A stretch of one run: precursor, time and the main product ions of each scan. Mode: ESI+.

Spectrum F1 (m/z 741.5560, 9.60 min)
ProductMz,Height
311.293,1.00
283.262,0.94
312.297,0.20
284.265,0.17
377.214,0.04
313.298,0.02
133.085,0.02

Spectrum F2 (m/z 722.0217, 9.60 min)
ProductMz,Height
311.293,1.00
283.262,0.85
312.297,0.21
284.265,0.20
377.215,0.04
718.985,0.04
285.268,0.03
719.492,0.03
421.239,0.02
133.086,0.02
722.024,0.02
333.188,0.02

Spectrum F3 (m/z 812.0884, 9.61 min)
ProductMz,Height
173.153,1.00
115.112,0.39
231.194,0.36
233.174,0.27
283.262,0.25
174.157,0.23
117.091,0.22
371.238,0.15
175.132,0.14
289.236,0.13
487.319,0.13
810.319,0.12
227.201,0.12
369.260,0.12
809.642,0.12
214.155,0.12
746.511,0.10
737.506,0.10
347.283,0.10
255.233,0.10
185.133,0.09
115.074,0.09

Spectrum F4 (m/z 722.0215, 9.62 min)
ProductMz,Height
311.293,1.00
283.262,1.00
312.296,0.23
284.265,0.21
377.211,0.04
313.300,0.04
333.188,0.03
285.268,0.03
133.086,0.02
421.238,0.02

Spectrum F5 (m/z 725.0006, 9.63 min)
ProductMz,Height
725.002,1.00
283.262,0.75
311.294,0.66
312.297,0.18
284.265,0.18
377.213,0.04
313.300,0.04
421.238,0.03
333.187,0.02
285.267,0.02
723.023,0.02
457.278,0.02
385.219,0.02

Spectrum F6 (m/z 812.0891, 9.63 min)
ProductMz,Height
173.153,1.00
115.112,0.60
231.194,0.48
283.262,0.29
227.199,0.29
117.091,0.27
429.278,0.25
185.134,0.22
214.154,0.19
233.173,0.18
445.311,0.17
289.235,0.15
427.302,0.14
347.278,0.13
255.232,0.13
174.156,0.12
232.196,0.11
487.326,0.11
371.239,0.11
387.268,0.11
369.259,0.11
812.091,0.10

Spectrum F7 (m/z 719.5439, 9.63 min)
ProductMz,Height
311.293,1.00
283.262,0.95
312.297,0.19
284.265,0.17
313.297,0.03
133.086,0.03
377.214,0.03
421.238,0.02
285.267,0.02

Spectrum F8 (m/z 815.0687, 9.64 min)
ProductMz,Height
815.068,1.00
173.153,0.10
115.112,0.05
185.133,0.04
117.091,0.04
214.153,0.04
231.194,0.03
429.281,0.03
174.156,0.03
485.344,0.02
487.327,0.02
371.240,0.02
369.260,0.02
387.269,0.02
311.220,0.02
255.158,0.02
232.200,0.02
543.378,0.01
233.170,0.01
243.177,0.01
289.237,0.01
603.409,0.01

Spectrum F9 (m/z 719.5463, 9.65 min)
ProductMz,Height
283.263,1.00
311.295,0.88
312.297,0.20
284.266,0.16
377.215,0.03
133.086,0.03

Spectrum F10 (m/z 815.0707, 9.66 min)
ProductMz,Height
815.071,1.00
173.153,0.08
115.112,0.05
231.194,0.04
429.284,0.03
214.154,0.03
371.242,0.03
185.133,0.03
387.273,0.02
812.595,0.02
487.322,0.02
369.260,0.02
311.221,0.02
372.247,0.01
289.238,0.01
543.387,0.01
545.364,0.01
117.092,0.01
488.333,0.01
677.483,0.01
427.303,0.01
347.280,0.01

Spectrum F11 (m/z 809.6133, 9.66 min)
ProductMz,Height
173.153,1.00
115.112,0.41
117.091,0.36
231.195,0.34
233.174,0.27
429.279,0.17
289.236,0.16
371.243,0.15
283.263,0.14
175.134,0.12
487.324,0.12
369.261,0.12
232.198,0.11
311.294,0.11
174.157,0.11
311.218,0.09
214.154,0.09
291.217,0.08
227.202,0.08
387.269,0.08
347.276,0.08
561.401,0.07

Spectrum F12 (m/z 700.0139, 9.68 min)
ProductMz,Height
283.264,1.00
311.296,1.00
312.299,0.22
284.267,0.22
313.303,0.04
377.216,0.03
109.103,0.02
421.243,0.02
333.190,0.02
361.238,0.02

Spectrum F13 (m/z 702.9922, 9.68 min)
ProductMz,Height
702.993,1.00
283.264,0.86
311.295,0.79
312.299,0.21
284.267,0.20
377.215,0.05
421.242,0.04
313.300,0.04
285.271,0.04
499.325,0.03
333.191,0.03
391.248,0.02
361.235,0.02
309.276,0.02

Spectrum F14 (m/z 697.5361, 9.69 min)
ProductMz,Height
283.264,1.00
311.295,0.94
284.267,0.20
312.299,0.20
695.478,0.04
421.242,0.03
333.189,0.03
377.215,0.03
133.087,0.02
109.102,0.02
313.302,0.02
695.726,0.02
695.228,0.02

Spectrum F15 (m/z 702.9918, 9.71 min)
ProductMz,Height
702.992,1.00
283.263,0.70
311.295,0.68
312.298,0.16
284.267,0.14
377.216,0.03
313.303,0.03
421.241,0.03
285.270,0.03
333.189,0.02
361.236,0.02
391.243,0.02
95.086,0.02
701.010,0.01

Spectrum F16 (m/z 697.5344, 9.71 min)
ProductMz,Height
283.264,1.00
311.295,0.96
284.266,0.18
312.298,0.17
695.477,0.03
695.225,0.03
133.086,0.03
377.216,0.02
333.189,0.02

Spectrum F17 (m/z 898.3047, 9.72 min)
ProductMz,Height
525.350,1.00
117.092,0.97
496.330,0.86
554.374,0.85
621.419,0.81
409.770,0.73
438.289,0.72
853.587,0.69
737.507,0.67
854.587,0.67
583.391,0.65
505.333,0.64
679.465,0.60
175.132,0.60
409.266,0.59
233.176,0.52
351.223,0.52
641.441,0.51
438.791,0.50
795.542,0.48
186.124,0.48
215.144,0.48

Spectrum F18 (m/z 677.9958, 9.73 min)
ProductMz,Height
283.263,1.00
311.294,0.89
284.266,0.25
312.298,0.21
227.201,0.19
255.232,0.17
363.213,0.06
109.101,0.05
675.510,0.05
447.294,0.04
621.414,0.04
467.312,0.04
563.369,0.04
525.348,0.04
496.332,0.04
233.177,0.04
429.280,0.04
117.089,0.03
377.212,0.03
564.378,0.03
333.190,0.03
612.411,0.03

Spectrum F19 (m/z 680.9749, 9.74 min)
ProductMz,Height
680.976,1.00
283.263,0.88
311.294,0.81
312.297,0.27
284.265,0.19
227.200,0.12
255.229,0.09
679.459,0.07
612.908,0.07
447.291,0.06
505.333,0.06
285.269,0.06
583.389,0.06
313.198,0.06
621.418,0.06
563.377,0.06
389.248,0.06
207.135,0.05
409.263,0.05
554.372,0.05
117.090,0.05
371.244,0.05

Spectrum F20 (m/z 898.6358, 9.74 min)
ProductMz,Height
554.369,1.00
409.267,0.98
467.308,0.87
117.091,0.80
621.415,0.79
233.174,0.73
447.292,0.71
795.544,0.67
175.134,0.66
563.378,0.65
438.286,0.64
853.582,0.63
496.330,0.62
679.456,0.61
612.417,0.60
525.351,0.59
583.392,0.59
496.831,0.59
737.497,0.58
525.852,0.54
505.340,0.53
554.869,0.50

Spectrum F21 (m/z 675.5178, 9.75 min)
ProductMz,Height
311.294,1.00
283.263,0.98
284.266,0.23
312.298,0.18
673.501,0.10
675.515,0.06
377.211,0.04
447.294,0.04
227.203,0.03
285.270,0.03
347.216,0.03
505.335,0.03
333.187,0.03
421.238,0.03
313.300,0.03
233.172,0.02
133.087,0.02
363.213,0.02
255.230,0.02
389.244,0.02
109.103,0.02
438.290,0.02

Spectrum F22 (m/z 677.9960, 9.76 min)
ProductMz,Height
311.294,1.00
283.262,0.95
312.297,0.27
284.266,0.22
377.213,0.04
409.268,0.03
95.086,0.03
313.299,0.03
438.288,0.03
621.417,0.03
285.269,0.02
496.326,0.02
133.086,0.02

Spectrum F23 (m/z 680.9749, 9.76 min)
ProductMz,Height
680.975,1.00
283.262,0.67
311.294,0.66
284.265,0.18
312.297,0.18
377.212,0.04
679.459,0.03
554.369,0.03
313.299,0.03
621.410,0.03
505.334,0.03
409.266,0.02
467.308,0.02
95.087,0.02
421.241,0.02
525.353,0.02
400.252,0.02
285.270,0.02
333.189,0.02
563.375,0.02
109.103,0.02
438.791,0.02

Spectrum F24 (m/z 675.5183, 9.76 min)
ProductMz,Height
283.263,1.00
311.294,0.93
312.297,0.20
284.266,0.20
377.212,0.03
95.086,0.03
109.101,0.02
673.501,0.02
313.299,0.02
133.086,0.02
285.269,0.02
675.515,0.02

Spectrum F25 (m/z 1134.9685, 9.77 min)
ProductMz,Height
147.047,1.00
207.105,0.84
133.086,0.73
119.053,0.67
163.078,0.57
251.130,0.47
177.111,0.38
189.094,0.34
239.095,0.29
233.119,0.29
89.061,0.27
159.103,0.27
145.069,0.26
1134.970,0.25
355.068,0.25
167.055,0.24
115.075,0.23
299.061,0.19
240.093,0.19
121.033,0.18
252.133,0.16
131.072,0.15

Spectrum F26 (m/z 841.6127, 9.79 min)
ProductMz,Height
173.153,1.00
841.609,0.58
231.194,0.46
115.111,0.44
839.336,0.40
840.000,0.34
233.172,0.24
839.647,0.24
839.008,0.23
214.156,0.18
838.643,0.18
117.090,0.18
133.085,0.16
272.191,0.16
311.219,0.15
185.136,0.15
255.165,0.14
87.044,0.14
427.299,0.14
173.122,0.14
243.184,0.13
175.131,0.13

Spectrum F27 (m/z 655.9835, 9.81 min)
ProductMz,Height
283.263,1.00
311.294,0.92
312.299,0.30
284.266,0.25
317.174,0.23
95.086,0.08
653.533,0.06
345.206,0.05
347.218,0.05
361.235,0.05
239.236,0.05
109.101,0.04
318.174,0.04
309.279,0.03
285.271,0.03
89.058,0.03
348.224,0.03
313.301,0.03
421.238,0.03
333.188,0.03
337.266,0.02
515.330,0.02

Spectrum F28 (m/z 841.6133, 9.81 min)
ProductMz,Height
173.154,1.00
841.609,0.50
115.112,0.38
839.345,0.31
117.089,0.31
839.004,0.30
231.196,0.29
185.136,0.28
371.240,0.25
840.009,0.24
839.656,0.23
429.275,0.21
311.219,0.19
175.131,0.17
717.511,0.16
369.255,0.14
428.304,0.14
619.442,0.14
430.286,0.13
485.343,0.13
233.175,0.13
272.196,0.13

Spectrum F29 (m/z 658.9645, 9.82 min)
ProductMz,Height
658.962,1.00
311.293,0.74
283.262,0.67
284.266,0.23
312.297,0.22
317.173,0.18
361.234,0.10
313.300,0.09
347.217,0.08
318.174,0.05
421.239,0.05
373.234,0.04
377.213,0.04
656.519,0.04
422.245,0.03
333.194,0.03
362.235,0.03
111.120,0.03
472.296,0.03
334.207,0.03
345.216,0.03
378.216,0.03

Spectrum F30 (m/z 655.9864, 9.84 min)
ProductMz,Height
283.263,1.00
311.295,0.94
284.267,0.21
312.297,0.21
317.174,0.07
377.214,0.05
333.190,0.04
421.241,0.04
285.269,0.04
123.118,0.03
313.302,0.03
347.219,0.02
653.535,0.02
95.087,0.02
457.273,0.02

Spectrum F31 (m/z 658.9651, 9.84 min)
ProductMz,Height
658.965,1.00
283.263,0.79
311.295,0.77
312.298,0.24
284.267,0.18
317.173,0.14
347.222,0.09
313.301,0.04
95.088,0.03
318.177,0.03
285.269,0.03
333.187,0.03
377.218,0.03
109.101,0.02
421.241,0.02

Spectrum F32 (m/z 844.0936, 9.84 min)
ProductMz,Height
844.094,1.00
173.154,0.15
231.195,0.07
115.113,0.06
842.576,0.06
429.278,0.05
185.133,0.05
233.175,0.05
214.153,0.04
841.599,0.04
174.156,0.03
311.218,0.03
841.585,0.03
117.091,0.03
369.262,0.03
283.264,0.02
371.247,0.02
387.276,0.02
485.347,0.02
658.465,0.02
840.595,0.02
175.133,0.02

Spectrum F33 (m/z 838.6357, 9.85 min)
ProductMz,Height
283.263,1.00
173.154,0.93
117.092,0.40
231.195,0.37
115.112,0.35
175.134,0.28
838.647,0.24
233.175,0.23
214.152,0.21
174.156,0.20
289.237,0.20
284.266,0.19
371.238,0.19
311.221,0.17
429.284,0.15
369.259,0.15
243.176,0.14
291.218,0.13
272.194,0.12
311.295,0.12
177.110,0.12
658.469,0.12

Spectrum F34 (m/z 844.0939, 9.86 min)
ProductMz,Height
844.096,1.00
173.154,0.11
842.571,0.11
283.262,0.09
231.194,0.08
115.113,0.07
841.605,0.04
214.157,0.03
117.090,0.03
174.155,0.03
369.262,0.02
387.274,0.02
429.286,0.02
659.466,0.02
284.266,0.02
430.288,0.02
841.909,0.02
842.119,0.02
658.463,0.02
329.223,0.01
485.356,0.01
545.369,0.01

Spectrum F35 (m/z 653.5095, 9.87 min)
ProductMz,Height
283.264,1.00
311.295,0.95
284.266,0.21
312.298,0.20
285.273,0.04
317.173,0.04
133.087,0.03
333.190,0.03
377.215,0.03
109.102,0.02
327.288,0.02
95.087,0.02

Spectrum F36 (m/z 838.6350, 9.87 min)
ProductMz,Height
283.263,1.00
173.154,0.20
284.267,0.18
231.196,0.10
115.112,0.09
429.282,0.08
117.090,0.05
285.268,0.05
369.259,0.04
175.134,0.04
177.113,0.04
311.220,0.04
115.076,0.04
838.636,0.03
313.201,0.03
233.174,0.03
133.087,0.03
311.295,0.03
347.287,0.03
503.362,0.03
159.139,0.03
214.157,0.03

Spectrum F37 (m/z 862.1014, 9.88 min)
ProductMz,Height
283.263,1.00
284.267,0.19
133.087,0.06
311.296,0.05
862.102,0.04
377.216,0.04
89.062,0.03
859.626,0.03
285.270,0.03
421.242,0.03
177.109,0.03
283.172,0.02
312.303,0.02
658.465,0.02
159.103,0.02

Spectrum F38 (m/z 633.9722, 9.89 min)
ProductMz,Height
347.220,1.00
283.263,0.47
348.223,0.39
311.294,0.36
209.078,0.26
631.489,0.24
312.297,0.12
284.266,0.08
349.222,0.07
259.167,0.05
285.270,0.04
313.300,0.04
631.398,0.04
210.082,0.04
227.201,0.03
309.278,0.03
239.236,0.03
153.057,0.03
279.157,0.03
377.215,0.03
632.403,0.03
585.397,0.03

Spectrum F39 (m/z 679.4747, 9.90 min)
ProductMz,Height
311.295,1.00
438.289,0.92
525.347,0.89
283.264,0.81
621.417,0.77
612.408,0.70
677.410,0.64
496.329,0.62
389.249,0.60
505.337,0.60
554.870,0.58
612.914,0.57
583.389,0.57
447.295,0.56
554.374,0.56
409.765,0.55
583.900,0.52
679.468,0.46
677.523,0.42
676.517,0.42
487.330,0.40
525.850,0.40

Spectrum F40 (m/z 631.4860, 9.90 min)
ProductMz,Height
347.220,1.00
311.293,0.37
283.263,0.31
348.223,0.25
209.079,0.22
631.485,0.18
284.268,0.11
312.298,0.06
95.084,0.04
345.208,0.03
629.479,0.03
349.225,0.03
137.128,0.02
377.221,0.02
567.392,0.02
291.153,0.02

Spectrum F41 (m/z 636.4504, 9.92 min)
ProductMz,Height
636.449,1.00
283.264,0.63
311.295,0.54
284.267,0.19
312.299,0.17
109.103,0.04
347.224,0.03
285.267,0.03
309.281,0.03
421.245,0.03
348.226,0.03
313.302,0.03
95.086,0.02
349.226,0.02
269.250,0.02
621.438,0.02
261.173,0.02
447.335,0.02
311.222,0.02
350.209,0.02

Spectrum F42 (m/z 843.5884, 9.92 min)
ProductMz,Height
843.589,1.00
283.263,0.37
173.153,0.08
284.267,0.07
231.198,0.05
115.112,0.04
371.239,0.04
429.280,0.03
311.296,0.03
841.597,0.03
285.269,0.02
545.364,0.02
841.912,0.02
369.263,0.02
543.379,0.02
272.200,0.02
377.215,0.02
840.597,0.02
313.205,0.02
485.315,0.02
841.101,0.02
840.004,0.02

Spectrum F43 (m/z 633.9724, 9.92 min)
ProductMz,Height
311.295,1.00
283.264,0.97
347.220,0.63
312.298,0.24
348.224,0.20
284.266,0.20
631.491,0.12
209.079,0.07
95.087,0.07
377.216,0.06
313.301,0.05
349.225,0.05
319.190,0.03
111.116,0.03
283.303,0.03
297.279,0.03
632.410,0.02
333.192,0.02
389.246,0.02
419.222,0.02
567.373,0.02
421.242,0.02

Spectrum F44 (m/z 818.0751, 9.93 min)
ProductMz,Height
283.263,1.00
284.267,0.19
255.233,0.05
377.215,0.04
285.270,0.04
818.074,0.03
311.294,0.03
327.290,0.02
815.589,0.02

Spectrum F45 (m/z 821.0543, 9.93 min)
ProductMz,Height
283.263,1.00
821.055,0.64
284.266,0.25
377.216,0.05
818.577,0.05
285.270,0.05
311.293,0.04
421.241,0.04
255.234,0.04
818.076,0.04
133.086,0.03
457.266,0.03
333.190,0.02

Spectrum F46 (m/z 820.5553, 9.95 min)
ProductMz,Height
283.264,1.00
820.555,0.72
284.267,0.23
311.294,0.07
421.242,0.05
377.218,0.05
133.087,0.05
285.270,0.04
818.072,0.04
226.950,0.03
255.234,0.03
333.190,0.03
281.246,0.03
818.567,0.03
471.297,0.03
818.006,0.03
639.366,0.02
673.442,0.02
817.565,0.02
109.105,0.02
515.316,0.02
818.255,0.02

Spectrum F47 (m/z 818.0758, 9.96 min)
ProductMz,Height
283.263,1.00
284.267,0.19
255.233,0.06
285.273,0.05
311.296,0.05
133.084,0.04
457.279,0.03
216.924,0.03
239.226,0.03
815.588,0.03
137.134,0.02
226.950,0.02
798.501,0.02
785.998,0.02
377.209,0.02
814.579,0.02
815.079,0.02
419.220,0.02
455.291,0.02
596.364,0.02
795.305,0.02

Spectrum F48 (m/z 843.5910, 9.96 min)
ProductMz,Height
843.592,1.00
226.954,0.23
291.696,0.15
283.266,0.14
806.993,0.12
841.598,0.11
311.294,0.11
840.010,0.10
228.957,0.10
841.143,0.10
173.153,0.09
472.285,0.08
331.943,0.08
336.932,0.08
177.117,0.08
284.266,0.08
430.913,0.08
94.045,0.08
261.170,0.08
807.711,0.08
839.650,0.08
200.952,0.07

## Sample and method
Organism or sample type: Homo sapiens
Acquired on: maXis
Preparation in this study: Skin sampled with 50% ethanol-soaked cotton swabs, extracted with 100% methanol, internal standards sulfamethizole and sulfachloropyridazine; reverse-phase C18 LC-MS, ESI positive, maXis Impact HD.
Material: hand skin swab
Treatment: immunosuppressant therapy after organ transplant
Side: Left
Extract: methanol 100%
Time: clinic visit
Clinical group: transplant recipients, chronic illness
Method: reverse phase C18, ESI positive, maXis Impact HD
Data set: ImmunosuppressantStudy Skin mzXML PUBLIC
